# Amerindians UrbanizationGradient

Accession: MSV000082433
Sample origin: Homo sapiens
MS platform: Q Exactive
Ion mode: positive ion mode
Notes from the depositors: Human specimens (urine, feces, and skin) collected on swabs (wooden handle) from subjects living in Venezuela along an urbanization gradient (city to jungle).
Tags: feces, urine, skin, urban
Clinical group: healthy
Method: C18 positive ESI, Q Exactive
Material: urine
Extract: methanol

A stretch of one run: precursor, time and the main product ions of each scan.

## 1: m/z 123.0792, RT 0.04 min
#|m/z|Intensität
1|67.0547|0.01
2|79.0546|0.18
3|80.0579|0.02
4|81.0702|0.02
5|82.0528|1.00
6|83.0561|0.03
7|95.0493|0.09
8|105.0337|0.22
9|106.0370|0.04
10|123.0793|0.02

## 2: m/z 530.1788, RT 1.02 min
#|m/z|Intensität
1|132.0446|0.02
2|132.0809|0.01
3|144.0809|0.03
4|146.0602|0.17
5|159.0918|0.03
6|188.0707|1.00
7|189.0741|0.06
8|205.0974|0.29
9|206.1008|0.01

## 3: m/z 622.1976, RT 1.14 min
#|m/z|Intensität
1|144.0810|0.02
2|146.0602|0.11
3|159.0920|0.02
4|188.0708|1.00
5|189.0742|0.06
6|205.0975|0.52
7|206.1010|0.03
8|245.0334|0.03
9|360.0762|0.01

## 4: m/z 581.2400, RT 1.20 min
#|m/z|Intensität
1|118.0652|0.01
2|132.0809|0.01
3|144.0810|0.03
4|146.0602|0.15
5|159.0920|0.03
6|188.0707|1.00
7|189.0742|0.06
8|205.0974|0.33
9|206.1006|0.02

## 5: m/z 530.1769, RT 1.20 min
#|m/z|Intensität
1|114.0663|0.02
2|132.0444|0.02
3|144.0808|0.03
4|146.0602|0.17
5|150.0550|0.01
6|159.0919|0.03
7|188.0707|1.00
8|189.0741|0.08
9|205.0974|0.31
10|206.1010|0.03

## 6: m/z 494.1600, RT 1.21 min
#|m/z|Intensität
1|122.0271|0.07
2|127.0390|0.12
3|144.0810|0.02
4|146.0602|0.17
5|147.0638|0.01
6|159.0921|0.03
7|164.0378|0.12
8|188.0708|1.00
9|189.0742|0.08
10|205.0974|0.31
11|206.1009|0.03

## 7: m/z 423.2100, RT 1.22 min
#|m/z|Intensität
1|85.0286|0.04
2|105.0337|0.03
3|118.0649|0.02
4|129.1022|0.02
5|144.0811|0.03
6|146.0601|0.17
7|159.0920|0.03
8|188.0707|1.00
9|189.0744|0.10
10|193.1223|0.03
11|205.0974|0.30
12|206.1010|0.03
13|235.0827|0.04
14|247.0862|0.03

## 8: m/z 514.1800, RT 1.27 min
#|m/z|Intensität
1|118.0652|0.01
2|132.0808|0.01
3|134.0602|0.02
4|144.0809|0.03
5|146.0602|0.18
6|159.0919|0.02
7|188.0708|1.00
8|189.0742|0.06
9|205.0974|0.29
10|206.1007|0.02

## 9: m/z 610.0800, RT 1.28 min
#|m/z|Intensität
1|146.0602|0.16
2|188.0707|1.00
3|189.0741|0.17
4|192.0332|0.20
5|205.0974|0.34
6|210.0440|0.62
7|228.0547|0.11
8|236.0232|0.59
9|254.0336|0.90
10|327.1015|0.24
11|351.0653|0.09
12|397.0710|0.97
13|398.0746|0.08
14|415.0816|0.37

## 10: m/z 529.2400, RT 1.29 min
#|m/z|Intensität
1|116.0707|0.02
2|132.0811|0.01
3|144.0810|0.02
4|146.0602|0.16
5|159.0919|0.03
6|188.0708|1.00
7|189.0741|0.04
8|205.0974|0.34
9|206.1009|0.01
10|210.0440|0.02
11|236.0235|0.01
12|254.0336|0.02
13|397.0719|0.01

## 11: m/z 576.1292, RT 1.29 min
#|m/z|Intensität
1|188.0707|0.12
2|192.0333|0.29
3|210.0440|0.91
4|218.0114|0.05
5|228.0546|0.16
6|236.0232|0.59
7|254.0337|1.00
8|272.0441|0.05
9|327.1016|0.31
10|345.1131|0.05
11|353.0816|0.07
12|397.0711|0.82
13|398.0743|0.08
14|415.0817|0.32

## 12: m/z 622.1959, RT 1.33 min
#|m/z|Intensität
1|144.0808|0.02
2|146.0602|0.11
3|159.0919|0.02
4|188.0707|1.00
5|189.0741|0.05
6|205.0974|0.54
7|206.1008|0.03

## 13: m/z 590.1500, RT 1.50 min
#|m/z|Intensität
1|130.0500|0.05
2|232.0290|0.04
3|233.0367|0.10
4|234.0442|0.02
5|246.0445|0.03
6|260.0233|0.07
7|261.0314|0.12
8|279.0240|0.03
9|280.0315|0.02
10|295.0190|0.03
11|308.0266|0.33
12|309.0298|0.02
13|326.0377|1.00
14|327.0401|0.05

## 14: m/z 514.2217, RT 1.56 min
#|m/z|Intensität
1|61.0112|0.02
2|81.0701|0.02
3|109.0649|0.04
4|127.0755|0.03
5|130.0500|0.06
6|137.0598|0.56
7|145.0319|0.02
8|155.0704|0.30
9|173.0810|0.34
10|233.0844|1.00
11|234.0876|0.03
12|250.1108|0.56
13|251.1144|0.02
14|265.1176|0.02

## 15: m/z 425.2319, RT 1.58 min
#|m/z|Intensität
1|70.0655|0.02
2|72.0447|0.02
3|100.0758|1.00
4|101.0790|0.02
5|144.0809|0.03
6|169.1337|0.74
7|170.1372|0.04
8|178.0863|0.02
9|249.1097|0.04
10|269.1491|0.02
11|308.1486|0.03
12|407.2183|0.24
13|408.2215|0.03
14|425.2287|0.23

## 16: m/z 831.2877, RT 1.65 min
#|m/z|Intensität
1|142.0177|0.05
2|160.0284|0.08
3|192.0335|0.06
4|206.0491|0.07
5|259.0755|1.00
6|260.0584|0.04
7|260.0795|0.05
8|277.0859|0.71
9|278.0934|0.04
10|344.1288|0.17
11|395.1288|0.04
12|479.1972|0.06
13|523.1866|0.06
14|567.1771|0.26

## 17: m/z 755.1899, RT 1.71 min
#|m/z|Intensität
1|142.0178|0.04
2|160.0285|0.06
3|192.0335|0.05
4|206.0492|0.10
5|259.0756|1.00
6|260.0592|0.07
7|260.0799|0.04
8|277.0860|0.66
9|321.0762|0.11
10|344.1288|0.14
11|479.1967|0.05
12|491.0802|0.07
13|523.1868|0.04
14|567.1774|0.18

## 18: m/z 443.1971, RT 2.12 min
#|m/z|Intensität
1|127.0065|0.02
2|145.0175|0.04
3|163.0281|0.04
4|171.0331|0.06
5|189.0437|0.15
6|207.0544|0.05
7|241.0750|0.29
8|242.0782|0.01
9|259.0855|1.00
10|260.0888|0.05
11|267.1213|0.04
12|277.0959|0.07
13|282.1011|0.02
14|443.1959|0.28

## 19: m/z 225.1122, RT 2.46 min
#|m/z|Intensität
1|91.0544|0.21
2|105.0701|0.26
3|109.0650|0.39
4|111.0442|0.72
5|119.0857|0.49
6|133.1014|0.37
7|143.0858|0.18
8|147.0807|0.49
9|161.0964|1.00
10|165.0913|0.22
11|179.1069|0.37
12|189.0913|0.52
13|207.1018|0.36
14|225.1105|0.60

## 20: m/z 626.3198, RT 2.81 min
#|m/z|Intensität
1|55.0547|0.02
2|61.0112|0.05
3|69.0340|0.01
4|83.0858|0.03
5|97.1013|0.13
6|107.0856|0.02
7|115.0577|0.02
8|125.0963|0.29
9|126.0996|0.01
10|143.1069|0.11
11|203.1102|1.00
12|204.1137|0.06
13|220.1371|0.35
14|221.1392|0.02

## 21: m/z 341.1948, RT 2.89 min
#|m/z|Intensität
1|59.0497|0.91
2|81.0702|0.79
3|85.0287|0.88
4|93.0701|0.72
5|95.0857|0.60
6|119.0857|0.88
7|121.1013|0.58
8|131.0703|1.00
9|133.1013|0.50
10|147.1171|0.57
11|165.1278|0.51
12|179.1068|0.51
13|287.1639|0.82
14|305.1740|0.85

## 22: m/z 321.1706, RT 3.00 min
#|m/z|Intensität
1|73.0652|0.42
2|81.0702|0.47
3|87.0443|1.00
4|93.0701|0.34
5|95.0857|0.44
6|99.0806|0.26
7|105.0701|0.26
8|119.0858|0.31
9|123.0806|0.31
10|126.0222|0.38
11|145.0855|0.60
12|221.1537|0.46
13|303.1579|0.33
14|321.1673|0.57

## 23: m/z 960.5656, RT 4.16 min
#|m/z|Intensität
1|309.2575|0.03
2|335.2201|0.02
3|337.2352|1.00
4|338.2383|0.08
5|355.2649|0.01
6|448.3062|0.05
7|470.2885|0.23
8|471.2921|0.03
9|513.2677|0.44
10|514.2713|0.05

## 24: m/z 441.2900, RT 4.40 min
#|m/z|Intensität
1|81.0702|1.00
2|85.0650|0.83
3|93.0701|0.76
4|95.0857|0.86
5|105.0701|0.57
6|107.0857|0.65
7|109.1014|0.64
8|119.0857|0.65
9|133.1014|0.80
10|159.1171|0.57
11|277.2161|0.58
12|369.2435|0.79
13|387.2540|0.87
14|405.2639|0.59

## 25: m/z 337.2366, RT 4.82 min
#|m/z|Intensität
1|69.0704|0.17
2|79.0547|0.13
3|81.0701|0.18
4|85.0285|0.32
5|93.0700|0.20
6|95.0856|0.20
7|107.0855|0.14
8|109.1011|0.13
9|121.1015|0.12
10|133.1015|0.13
11|135.1170|0.19
12|301.2163|0.20
13|319.2262|0.16
14|337.2352|1.00

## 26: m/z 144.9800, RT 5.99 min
#|m/z|Intensität
1|62.9295|0.18
2|80.9395|0.01
3|103.9557|0.11
4|121.9663|1.00
5|144.9823|0.06

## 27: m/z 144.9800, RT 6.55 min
#|m/z|Intensität
1|62.9295|0.18
2|80.9396|0.01
3|103.9557|0.11
4|121.9663|1.00
5|122.9700|0.01
6|144.9823|0.07

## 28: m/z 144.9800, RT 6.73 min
#|m/z|Intensität
1|62.9295|0.18
2|80.9395|0.01
3|103.9556|0.11
4|121.9662|1.00
5|122.9698|0.01
6|144.9823|0.07

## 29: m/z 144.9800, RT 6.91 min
#|m/z|Intensität
1|62.9296|0.17
2|103.9556|0.11
3|121.9662|1.00
4|122.9698|0.01
5|144.9823|0.06

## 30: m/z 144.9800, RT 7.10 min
#|m/z|Intensität
1|62.9295|0.18
2|80.9396|0.01
3|103.9557|0.11
4|121.9663|1.00
5|122.9700|0.01
6|144.9823|0.06

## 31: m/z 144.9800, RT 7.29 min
#|m/z|Intensität
1|62.9296|0.18
2|103.9557|0.11
3|121.9663|1.00
4|144.9824|0.06

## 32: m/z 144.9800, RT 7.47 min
#|m/z|Intensität
1|62.9295|0.18
2|80.9396|0.01
3|103.9557|0.12
4|121.9663|1.00
5|122.9699|0.01
6|144.9823|0.06

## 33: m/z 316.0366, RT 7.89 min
#|m/z|Intensität
1|84.9596|0.08
2|101.9637|0.09
3|105.0336|0.66
4|150.9843|0.08
5|208.0058|0.73
6|209.9851|0.39
7|221.9850|0.25
8|227.9955|0.25
9|231.0218|1.00
10|232.0241|0.07
11|238.9881|0.10
12|239.9954|0.07
13|252.8934|0.09
14|270.9033|0.07

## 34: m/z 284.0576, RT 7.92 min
#|m/z|Intensität
1|113.9639|0.10
2|187.0056|0.08
3|208.8841|0.09
4|213.8875|0.05
5|219.8757|0.08
6|225.0212|0.08
7|231.8996|0.17
8|232.8998|0.08
9|236.8784|0.11
10|243.0323|0.10
11|259.8942|0.06
12|261.0420|1.00
13|279.0525|0.05
14|284.0576|0.06

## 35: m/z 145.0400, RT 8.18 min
#|m/z|Intensität
1|55.0548|0.03
2|56.9653|0.05
3|62.9295|0.12
4|67.9352|0.02
5|84.9599|1.00
6|97.0077|0.07
7|100.1123|0.04
8|102.9704|0.28
9|103.9557|0.08
10|118.0652|0.04
11|120.9809|0.13
12|121.9663|0.74
13|122.0193|0.91
14|126.9722|0.05

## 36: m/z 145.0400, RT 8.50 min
#|m/z|Intensität
1|55.0548|0.04
2|56.9653|0.05
3|62.9296|0.02
4|81.0701|0.02
5|84.9599|1.00
6|85.9632|0.03
7|97.0077|0.04
8|100.1121|0.02
9|102.9704|0.25
10|103.9559|0.02
11|118.0652|0.03
12|120.9810|0.13
13|121.9663|0.15
14|122.0193|0.55
